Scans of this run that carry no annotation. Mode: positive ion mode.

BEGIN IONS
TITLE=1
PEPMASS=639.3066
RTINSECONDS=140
129.1025 100
185.1295 10
198.1233 10
199.1072 13
216.1347 33
300.1172 30
309.1591 12
327.1631 11
357.1916 22
371.1540 11
384.1844 13
418.2278 10
428.2115 21
446.2228 37
458.1949 10
476.1996 51
604.2878 13
639.3065 52
END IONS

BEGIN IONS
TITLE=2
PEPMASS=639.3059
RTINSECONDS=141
129.1021 100
185.0944 9
185.1271 11
198.1239 9
201.1060 15
216.1358 38
229.0980 12
260.1414 12
300.1210 16
345.1790 13
357.1982 11
371.1572 13
384.1881 10
428.2108 11
446.2243 28
476.1968 30
477.1989 11
639.3065 69
END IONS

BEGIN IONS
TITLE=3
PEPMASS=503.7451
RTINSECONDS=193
110.0717 29
136.0752 100
137.0807 7
215.1354 4
223.1562 5
235.1442 24
236.1502 5
251.1499 9
296.1284 6
383.1655 12
393.1461 6
411.1645 10
412.1624 5
482.2371 6
501.2307 6
END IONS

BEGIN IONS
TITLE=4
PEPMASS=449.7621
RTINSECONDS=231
110.0703 3
116.0692 4
129.1026 4
139.0847 3
210.1487 7
287.0548 100
287.1317 4
288.0586 13
289.0592 3
336.2286 3
435.3365 9
END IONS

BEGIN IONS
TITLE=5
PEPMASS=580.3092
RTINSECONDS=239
70.0642 6
136.0765 6
141.1059 5
157.1325 7
169.0964 6
173.1288 5
249.1242 4
271.0600 100
272.0659 12
337.1047 8
433.1166 5
548.4181 4
566.4244 7
577.2609 6
END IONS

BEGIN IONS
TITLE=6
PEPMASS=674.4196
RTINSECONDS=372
186.0707 6
201.0941 12
245.0826 100
246.0878 22
247.0819 4
END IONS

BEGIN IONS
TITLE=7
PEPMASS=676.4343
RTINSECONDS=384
186.0674 4
201.0932 14
202.0994 4
245.0827 100
246.0856 17
247.0797 3
END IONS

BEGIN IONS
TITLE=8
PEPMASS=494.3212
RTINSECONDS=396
104.1069 18
124.9986 3
166.0745 6
184.0728 85
252.2676 4
280.2676 12
281.2641 3
311.2625 3
326.2686 100
327.2718 10
494.3239 17
END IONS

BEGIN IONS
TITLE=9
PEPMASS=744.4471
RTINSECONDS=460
137.0593 13
203.1415 11
221.1532 10
231.1368 7
249.1487 100
250.1509 24
267.1585 41
268.1662 8
323.1844 23
337.2746 39
338.2784 8
585.4155 88
586.4199 42
587.4268 11
603.4235 55
604.4300 28
605.4286 8
744.4436 12
END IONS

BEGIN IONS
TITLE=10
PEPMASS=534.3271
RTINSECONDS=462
184.0735 100
185.0733 6
185.1006 18
186.1069 11
230.0962 5
END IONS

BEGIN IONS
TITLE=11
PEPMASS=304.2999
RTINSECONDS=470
80.0500 10
304.3004 100
END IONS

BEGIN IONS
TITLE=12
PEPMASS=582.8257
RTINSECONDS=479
86.0967 13
256.2331 7
284.2244 6
376.6932 12
417.2193 6
432.2117 6
439.3399 6
441.2161 6
459.7668 10
460.2584 6
482.7696 6
503.2864 7
517.2831 12
526.2829 37
526.7829 26
573.8245 9
574.3253 7
582.8262 100
END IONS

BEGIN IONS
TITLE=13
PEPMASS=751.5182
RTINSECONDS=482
89.0595 2
133.0834 2
134.0898 2
184.0715 4
751.5176 100
END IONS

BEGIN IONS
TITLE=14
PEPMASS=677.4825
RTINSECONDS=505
184.0753 6
677.4822 100
END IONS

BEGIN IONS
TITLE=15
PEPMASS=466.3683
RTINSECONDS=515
123.0552 2
337.2030 2
352.3011 11
353.2998 3
466.3677 100
END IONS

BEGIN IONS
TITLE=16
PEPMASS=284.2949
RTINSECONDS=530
116.1064 5
134.0958 9
135.0433 5
143.0501 8
201.0517 16
211.1365 5
282.2216 10
284.2955 100
END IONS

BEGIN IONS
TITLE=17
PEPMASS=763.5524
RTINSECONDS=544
184.0744 28
339.2935 4
599.5042 3
621.5010 3
622.4878 3
623.4998 3
625.5167 18
626.5237 4
760.5811 4
763.5562 100
END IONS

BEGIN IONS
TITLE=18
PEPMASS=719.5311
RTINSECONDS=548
184.0729 8
575.5073 8
576.5079 7
577.5165 22
578.5135 13
719.5281 100
END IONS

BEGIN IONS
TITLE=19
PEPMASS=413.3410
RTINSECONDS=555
93.0605 4
95.0829 5
125.0002 14
133.1040 4
135.0833 5
145.1017 5
147.1145 6
159.1164 5
173.0952 9
175.1132 6
179.1430 11
184.0735 100
185.0770 7
189.1264 4
191.1111 11
303.2346 19
411.3186 4
END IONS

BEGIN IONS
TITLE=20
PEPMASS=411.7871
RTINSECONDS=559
86.0961 5
119.0838 5
123.0837 7
125.0004 19
179.1433 11
184.0722 100
185.0821 7
303.2350 14
END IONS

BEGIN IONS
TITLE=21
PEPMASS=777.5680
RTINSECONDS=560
184.0738 11
303.2332 2
359.2640 3
605.5642 2
635.4664 4
639.5012 5
640.5021 2
777.5714 100
END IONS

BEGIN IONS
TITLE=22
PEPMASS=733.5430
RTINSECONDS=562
184.0755 5
573.4916 1
733.5441 100
END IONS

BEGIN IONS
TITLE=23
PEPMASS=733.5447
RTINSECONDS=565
184.0733 8
575.4979 2
733.5429 100
END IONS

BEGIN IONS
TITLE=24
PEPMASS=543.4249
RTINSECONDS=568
543.4254 100
END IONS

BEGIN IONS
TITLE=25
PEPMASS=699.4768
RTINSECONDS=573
124.9991 4
184.0729 100
447.2950 3
601.5194 4
699.4758 37
END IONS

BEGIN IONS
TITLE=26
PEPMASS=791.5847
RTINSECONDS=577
184.0733 22
605.5494 1
647.5027 2
652.5432 1
722.5102 2
756.4346 1
788.5150 2
788.6110 1
789.5362 3
789.6306 1
791.5865 100
END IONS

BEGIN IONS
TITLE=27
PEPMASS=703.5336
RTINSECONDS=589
184.0354 4
184.0729 100
185.0766 8
701.5242 5
703.5345 67
END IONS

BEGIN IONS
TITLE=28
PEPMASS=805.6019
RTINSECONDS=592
184.0731 100
185.0766 6
805.6013 66
END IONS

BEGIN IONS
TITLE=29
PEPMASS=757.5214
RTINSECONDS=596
175.1338 4
184.0733 100
185.0779 4
233.1765 3
257.2442 3
389.2435 3
447.2928 4
613.5181 4
755.4589 4
757.5181 100
END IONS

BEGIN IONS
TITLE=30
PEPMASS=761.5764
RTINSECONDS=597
164.0101 1
184.0729 19
185.0776 1
575.4915 1
601.5340 1
625.5177 2
757.5242 1
758.0225 8
758.5243 5
759.0198 2
759.5095 1
761.5761 100
END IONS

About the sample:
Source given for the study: food metagenome
MS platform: maXis
Preparation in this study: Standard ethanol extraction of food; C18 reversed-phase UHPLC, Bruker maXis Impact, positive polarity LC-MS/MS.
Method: C18 RP-UHPLC, maXis Impact, positive LC-MS/MS
Extract: ethanol
Material: Mushrooms_cooked_from_fresh_NS_as_to_fat_added_in_cooking
Project: GFOP - Food - Plate13 complex
